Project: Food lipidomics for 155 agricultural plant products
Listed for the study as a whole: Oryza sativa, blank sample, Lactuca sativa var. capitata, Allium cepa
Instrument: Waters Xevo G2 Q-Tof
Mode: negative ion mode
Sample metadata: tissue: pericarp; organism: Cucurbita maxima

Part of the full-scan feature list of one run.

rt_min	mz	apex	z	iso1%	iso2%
10.50	322.717	4.3e2	-	-	-
10.50	485.292	2.7e2	-	-	-
10.53	694.455	3.3e2	-	-	-
10.53	127.054	2.2e2	-	-	-
10.53	182.840	2.1e2	-	-	-
10.54	134.030	4.4e2	-	-	-
10.54	219.844	4.3e2	-	-	-
10.54	231.930	3.6e2	-	-	-
10.54	160.838	2.4e2	-	-	-
10.54	672.461	5.1e2	-	-	-
10.54	673.493	2.4e2	-	-	-
10.55	324.716	2.2e2	-	-	-
10.55	691.438	6.3e2	-	-	-
10.56	755.445	2.2e2	-	-	-
10.56	789.400	2.6e2	-	-	-
10.57	695.461	5.1e2	-	-	-
10.57	937.537	4.4e2	-	-	-
10.57	197.808	5.1e2	-	-	-
10.57	320.722	3.0e2	-	-	-
10.58	737.436	2.8e2	-	-	-
10.58	148.048	4.3e2	-	-	-
10.59	769.445	2.4e2	-	-	-
10.59	320.716	4.4e2	-	-	-
10.60	696.461	2.1e2	-	-	-
10.60	695.473	7.1e2	1	41	-
10.60	737.439	3.9e2	-	-	-
10.60	756.446	1.9e2	-	-	-
10.61	146.962	2.0e2	-	-	-
10.62	134.033	2.4e2	-	-	-
10.62	698.485	2.4e2	-	-	-
10.62	694.457	5.2e2	-	-	-
10.62	767.423	2.5e2	-	-	-
10.63	197.810	4.5e2	-	-	-
10.63	219.844	2.6e2	-	-	-
10.63	199.805	3.2e2	-	-	-
10.64	937.536	4.2e2	-	-	-
10.64	157.939	2.1e2	-	-	-
10.64	320.722	3.8e2	-	-	-
10.64	201.955	3.6e2	-	-	-
10.64	187.945	2.2e2	-	-	-
10.65	106.041	2.0e2	-	-	-
10.65	692.443	3.5e2	-	-	-
10.65	123.058	3.3e2	-	-	-
10.66	146.873	2.4e2	-	-	-
10.66	100.933	4.0e2	-	-	-
10.66	125.037	2.7e2	-	-	-
10.66	791.417	2.3e2	-	-	-
10.66	199.799	1.9e2	-	-	-
10.67	695.462	5.4e2	-	-	-
10.67	106.043	3.7e2	-	-	-
10.67	737.444	2.5e2	-	-	-
10.67	692.432	2.8e2	-	-	-
10.67	195.811	4.8e2	-	-	-
10.67	754.437	3.6e2	-	-	-
10.67	219.847	3.3e2	-	-	-
10.67	106.036	2.3e2	-	-	-
10.68	697.475	6.3e2	-	-	-
10.68	148.054	3.0e2	-	-	-
10.68	430.627	2.0e2	-	-	-
10.68	732.439	2.3e2	-	-	-
10.69	432.625	2.2e2	-	-	-
10.69	239.061	2.2e2	-	-	-
10.70	937.535	2.5e2	-	-	-
10.71	324.716	2.9e2	-	-	-
10.71	699.502	2.3e2	-	-	-
10.71	107.025	2.2e2	-	-	-
10.71	182.837	2.4e2	-	-	-
10.71	282.921	1.8e2	-	-	-
10.72	691.442	7.1e2	-	-	-
10.72	789.398	3.8e2	-	-	-
10.72	142.884	3.6e2	-	-	-
10.72	124.051	2.6e2	-	-	-
10.72	144.881	4.6e2	-	-	-
10.73	134.035	2.0e2	-	-	-
10.73	672.468	5.4e2	-	-	-
10.73	226.899	2.4e2	-	-	-
10.74	672.476	4.7e2	-	-	-
10.74	148.048	2.3e2	-	-	-
10.74	137.033	2.0e2	-	-	-
10.74	732.440	2.0e2	1	48	-
10.74	136.050	2.2e2	-	-	-
10.75	320.718	3.5e2	-	-	-
10.75	430.631	1.9e2	-	-	-
10.75	142.880	2.5e2	-	-	-
10.75	696.465	2.3e2	-	-	-
10.76	199.803	5.9e2	-	-	-
10.76	195.812	5.2e2	-	-	-
10.76	146.964	2.8e2	-	-	-
10.77	699.496	2.1e2	-	-	-
10.77	673.476	2.5e2	-	-	-
10.77	146.967	2.5e2	-	-	-
10.77	100.933	2.7e2	-	-	-
10.78	123.057	2.9e2	-	-	-
10.78	692.430	2.3e2	-	-	-
10.78	737.438	3.7e2	-	-	-
10.78	320.713	3.0e2	-	-	-
10.78	226.897	2.2e2	-	-	-
10.78	734.462	2.0e2	-	-	-
10.79	695.461	6.8e2	-	-	-
10.79	697.485	4.8e2	-	-	-
10.79	694.459	4.3e2	-	-	-
10.79	756.448	2.2e2	-	-	-
10.80	130.038	4.9e2	-	-	-
10.80	160.843	3.3e2	-	-	-
10.81	322.715	6.1e2	-	-	-
10.81	732.444	3.8e2	1	25	-
10.81	106.040	3.7e2	-	-	-
10.81	754.429	3.3e2	-	-	-
10.82	139.005	2.3e2	-	-	-
10.82	324.962	1.9e2	-	-	-
10.82	695.469	4.1e2	-	-	-
10.82	199.801	3.8e2	-	-	-
10.82	112.984	2.0e2	-	-	-
10.82	219.849	3.2e2	-	-	-
10.82	148.051	2.3e2	-	-	-
10.82	485.288	2.3e2	-	-	-
10.83	142.881	4.8e2	-	-	-
10.83	320.714	3.9e2	-	-	-
10.84	696.473	3.2e2	-	-	-
10.84	320.720	6.2e2	-	-	-
10.84	136.051	1.9e2	-	-	-
10.85	698.479	4.2e2	-	-	-
10.85	106.039	3.9e2	-	-	-
10.85	130.038	1.8e2	-	-	-
10.86	231.931	3.4e2	-	-	-
10.87	158.972	2.0e2	-	-	-
10.88	673.485	2.9e2	-	-	-
10.88	226.902	2.5e2	-	-	-
10.89	672.465	4.5e2	-	-	-
10.89	100.935	2.2e2	-	-	-
10.89	197.809	7.2e2	-	-	-
10.89	187.938	2.7e2	-	-	-
10.89	164.841	2.2e2	-	-	-
10.90	937.534	7.4e2	-	-	-
10.90	692.434	3.0e2	-	-	-
10.90	694.461	2.9e2	-	-	-
10.90	182.840	2.6e2	-	-	-
10.91	755.437	4.1e2	-	-	-
10.91	137.013	2.8e2	-	-	-
10.91	162.839	2.3e2	-	-	-
10.91	324.717	2.3e2	-	-	-
10.91	696.476	3.1e2	-	-	-
10.91	732.458	1.9e2	-	-	-
10.92	134.036	2.7e2	-	-	-
10.92	737.447	2.6e2	-	-	-
10.92	322.716	5.3e2	-	-	-
10.93	138.020	2.7e2	-	-	-
10.93	106.040	2.5e2	-	-	-
10.93	938.541	6.6e2	-	-	-
10.93	142.880	3.4e2	-	-	-
10.93	733.453	3.2e2	-	-	-
10.93	791.416	2.0e2	-	-	-
10.94	100.931	2.8e2	-	-	-
10.94	226.903	1.9e2	-	-	-
10.94	199.803	3.0e2	-	-	-
10.94	485.282	2.4e2	-	-	-
10.95	182.834	3.6e2	-	-	-
10.95	125.035	3.4e2	-	-	-
10.95	139.008	3.1e2	-	-	-
10.96	697.482	4.2e2	-	-	-
10.96	134.035	4.0e2	-	-	-
10.96	195.810	4.2e2	-	-	-
10.97	672.472	4.0e2	-	-	-
10.97	144.882	2.8e2	-	-	-
10.97	160.839	2.3e2	-	-	-
10.99	106.041	1.9e2	-	-	-
10.99	197.806	3.9e2	-	-	-
10.99	698.493	3.3e2	-	-	-
10.99	113.031	3.2e2	-	-	-
10.99	112.998	2.4e2	-	-	-
10.99	673.488	2.4e2	-	-	-
10.99	162.840	2.0e2	-	-	-
11.00	320.720	3.3e2	-	-	-
11.00	160.890	2.7e2	-	-	-
11.00	136.053	2.7e2	-	-	-
11.00	696.472	1.9e2	-	-	-
11.01	142.881	3.4e2	-	-	-
11.01	672.468	4.9e2	-	-	-
11.01	144.879	3.5e2	-	-	-
11.01	141.935	3.2e2	-	-	-
11.01	130.039	2.4e2	-	-	-
11.02	697.484	5.2e2	-	-	-
11.02	240.864	2.7e2	-	-	-
11.02	219.845	2.2e2	-	-	-
11.02	134.035	1.9e2	-	-	-
11.03	767.427	3.6e2	-	-	-
11.03	100.934	2.4e2	-	-	-
11.04	694.447	4.3e2	-	-	-
11.04	320.714	4.1e2	-	-	-
11.04	106.040	3.2e2	-	-	-
11.04	756.463	2.0e2	-	-	-
11.04	194.083	1.8e2	-	-	-
11.04	732.429	4.5e2	-	-	-
11.04	673.479	3.2e2	-	-	-
11.04	195.806	2.5e2	-	-	-
11.05	100.935	2.7e2	-	-	-
11.05	694.464	4.5e2	-	-	-
11.06	144.882	6.2e2	-	-	-
11.06	727.412	3.9e2	-	-	-
11.06	754.422	3.3e2	-	-	-
11.06	148.051	3.2e2	-	-	-
11.06	937.544	2.2e2	-	-	-
11.06	150.066	2.6e2	-	-	-
11.07	182.835	1.9e2	-	-	-
11.07	430.629	2.3e2	-	-	-
11.08	672.460	4.3e2	-	-	-
11.08	318.719	4.1e2	-	-	-
11.08	673.473	3.7e2	-	-	-
11.08	692.443	3.2e2	-	-	-
11.08	124.052	2.4e2	-	-	-
11.08	139.005	2.2e2	-	-	-
11.09	130.039	1.9e2	-	-	-
11.09	187.944	2.7e2	-	-	-
11.10	732.427	5.4e2	-	-	-
11.11	106.042	3.7e2	-	-	-
11.11	696.481	2.7e2	-	-	-
11.11	485.277	2.2e2	-	-	-
11.12	216.905	5.2e2	-	-	-
11.12	158.979	2.2e2	-	-	-
11.12	123.054	2.1e2	-	-	-
11.13	144.881	4.2e2	-	-	-
11.13	692.455	3.9e2	-	-	-
11.13	146.967	2.8e2	-	-	-
11.14	377.274	2.6e2	-	-	-
11.14	187.940	2.2e2	-	-	-
11.14	162.839	1.9e2	-	-	-
11.14	322.714	4.9e2	-	-	-
11.14	732.441	4.4e2	-	-	-
11.14	320.714	3.6e2	-	-	-
11.14	123.057	2.6e2	-	-	-
11.15	137.012	3.1e2	-	-	-
11.15	162.890	2.9e2	-	-	-
11.15	737.446	3.4e2	-	-	-
11.16	239.065	6.2e2	-	-	-
11.16	729.413	2.5e2	-	-	-
11.17	939.553	4.2e2	-	-	-
11.17	732.456	3.2e2	-	-	-
11.17	125.037	2.4e2	-	-	-
11.17	727.404	2.0e2	-	-	-
11.18	320.720	4.5e2	-	-	-
11.18	197.809	3.8e2	-	-	-
11.19	282.918	2.2e2	-	-	-
11.19	130.040	3.5e2	-	-	-
11.19	182.837	2.8e2	-	-	-
11.19	789.421	2.4e2	-	-	-
11.19	127.049	2.1e2	-	-	-
11.19	199.807	2.1e2	-	-	-
11.20	106.040	5.2e2	-	-	-
11.20	938.534	2.9e2	-	-	-
11.20	756.454	2.0e2	-	-	-
11.21	694.458	4.5e2	-	-	-
11.21	142.885	3.1e2	-	-	-
11.21	187.942	2.8e2	-	-	-
11.21	107.022	2.4e2	-	-	-
11.21	729.422	2.0e2	-	-	-
11.21	737.430	2.0e2	-	-	-
11.21	672.473	7.1e2	-	-	-
11.21	485.290	3.5e2	-	-	-
11.22	100.931	1.8e2	-	-	-
11.23	136.050	3.2e2	-	-	-
11.23	754.450	3.0e2	-	-	-
11.24	813.415	1.8e2	-	-	-
11.25	937.542	2.5e2	-	-	-
11.25	134.035	2.2e2	-	-	-
11.25	124.050	5.7e2	-	-	-
11.25	320.719	3.4e2	-	-	-
11.25	754.434	2.6e2	-	-	-
11.26	144.880	4.0e2	-	-	-
11.26	181.938	2.1e2	-	-	-
11.27	197.810	4.0e2	-	-	-
11.28	695.466	6.6e2	1	32	-
11.28	673.482	3.2e2	-	-	-
11.28	129.021	2.1e2	-	-	-
11.28	697.490	4.8e2	-	-	-
11.28	119.950	2.8e2	-	-	-
11.28	124.055	2.6e2	-	-	-
11.28	158.978	2.2e2	-	-	-
11.28	729.417	2.9e2	-	-	-
11.29	938.541	2.5e2	-	-	-
11.29	142.883	5.1e2	-	-	-
11.29	197.805	3.9e2	-	-	-
11.29	136.050	2.9e2	-	-	-
11.30	693.452	7.3e2	1	44	-
11.30	695.473	5.0e2	-	-	-
11.31	691.435	7.4e2	-	-	-
11.31	100.934	5.5e2	-	-	-
11.31	697.476	5.2e2	-	-	-
11.31	485.286	2.8e2	-	-	-
11.32	318.716	2.6e2	-	-	-
11.32	134.038	2.2e2	-	-	-
11.32	100.929	1.9e2	-	-	-
11.33	322.715	4.1e2	-	-	-
11.33	121.033	3.7e2	-	-	-
11.33	732.441	2.3e2	-	-	-
11.33	146.968	5.5e2	-	-	-
11.33	199.808	2.0e2	-	-	-
11.34	106.041	3.9e2	-	-	-
11.34	182.841	2.6e2	-	-	-
11.35	320.725	2.6e2	-	-	-
11.35	160.842	2.3e2	-	-	-
11.35	148.050	2.5e2	-	-	-
11.36	937.543	2.6e2	-	-	-
11.36	729.429	1.9e2	-	-	-
11.36	197.809	3.8e2	-	-	-
11.36	157.935	1.9e2	-	-	-
11.37	692.437	4.8e2	-	-	-
11.37	320.722	3.9e2	-	-	-
11.38	672.483	5.4e2	-	-	-
11.38	195.815	2.8e2	-	-	-
11.38	322.717	3.9e2	-	-	-
11.38	123.055	3.5e2	-	-	-
11.38	146.967	2.9e2	-	-	-
11.38	136.053	2.4e2	-	-	-
11.39	696.467	4.3e2	-	-	-
11.39	106.044	3.5e2	-	-	-
11.39	100.934	2.9e2	-	-	-
11.39	756.455	2.0e2	-	-	-
11.39	320.714	3.1e2	-	-	-
11.39	673.479	2.4e2	-	-	-
11.40	139.006	2.4e2	-	-	-
11.40	119.948	2.4e2	-	-	-
11.40	219.852	2.2e2	-	-	-
11.41	199.808	2.7e2	-	-	-
11.41	293.180	3.2e2	-	-	-
11.41	756.437	2.4e2	-	-	-
11.42	692.441	4.4e2	-	-	-
11.42	732.451	3.6e2	-	-	-
11.42	199.802	2.1e2	-	-	-
11.43	124.044	4.3e2	-	-	-
11.43	124.052	2.3e2	-	-	-
11.43	322.716	5.5e2	-	-	-
11.44	144.879	2.7e2	-	-	-
11.44	146.880	2.5e2	-	-	-
11.45	134.039	3.5e2	-	-	-
11.45	937.551	3.4e2	-	-	-
11.45	219.849	2.8e2	-	-	-
11.45	673.487	2.6e2	-	-	-
11.46	791.413	3.1e2	-	-	-
11.46	789.404	2.2e2	-	-	-
11.46	320.715	6.6e2	-	-	-
11.46	123.057	3.6e2	-	-	-
11.46	324.719	2.1e2	-	-	-
11.46	737.456	3.1e2	-	-	-
11.47	137.037	2.0e2	-	-	-
11.48	195.813	3.8e2	-	-	-
11.48	197.807	4.5e2	-	-	-
11.48	428.636	1.9e2	-	-	-
11.49	732.447	2.9e2	-	-	-
11.49	756.450	2.5e2	-	-	-
11.49	221.844	1.9e2	-	-	-
11.49	692.443	4.4e2	-	-	-
11.49	100.933	2.2e2	-	-	-
11.50	694.465	3.4e2	-	-	-
11.50	142.882	3.3e2	-	-	-
11.51	738.445	3.0e2	-	-	-
11.51	195.814	4.4e2	-	-	-
11.51	320.723	3.9e2	-	-	-
11.51	485.287	2.0e2	-	-	-
11.51	136.050	4.0e2	-	-	-
11.51	195.809	2.7e2	-	-	-
11.51	673.485	2.4e2	-	-	-
11.51	137.010	2.4e2	-	-	-
11.52	727.413	2.1e2	-	-	-
11.52	318.725	2.9e2	-	-	-
11.52	130.043	2.1e2	-	-	-
11.53	134.033	2.7e2	-	-	-
11.53	767.424	2.5e2	-	-	-
11.53	144.882	4.8e2	-	-	-
11.53	106.040	3.1e2	-	-	-
11.54	734.461	2.9e2	-	-	-
11.54	197.811	5.7e2	-	-	-
11.54	107.024	1.9e2	-	-	-
11.55	158.975	2.7e2	-	-	-
11.56	157.051	2.7e2	-	-	-
11.56	157.932	2.4e2	-	-	-
11.56	951.524	1.9e2	-	-	-
11.56	124.052	3.4e2	-	-	-
11.56	121.031	2.3e2	-	-	-
11.57	144.879	7.2e2	-	-	-
11.57	199.804	3.1e2	-	-	-
11.57	106.043	3.0e2	-	-	-
11.58	142.882	3.6e2	-	-	-
11.58	695.480	3.6e2	-	-	-
11.58	137.010	2.9e2	-	-	-
11.58	187.945	2.1e2	-	-	-
11.58	737.428	3.6e2	-	-	-
11.58	136.052	3.2e2	-	-	-
11.58	123.058	2.7e2	-	-	-
11.58	100.932	2.7e2	-	-	-
11.60	239.066	2.2e2	-	-	-
11.60	732.448	2.0e2	-	-	-
11.60	195.812	6.2e2	-	-	-
11.60	694.455	4.7e2	-	-	-
11.60	219.843	4.1e2	-	-	-
11.60	951.509	2.4e2	-	-	-
11.60	727.422	2.2e2	-	-	-
11.60	130.041	2.0e2	-	-	-
11.61	430.632	2.6e2	-	-	-
11.61	127.051	1.9e2	-	-	-
11.62	697.494	4.8e2	-	-	-
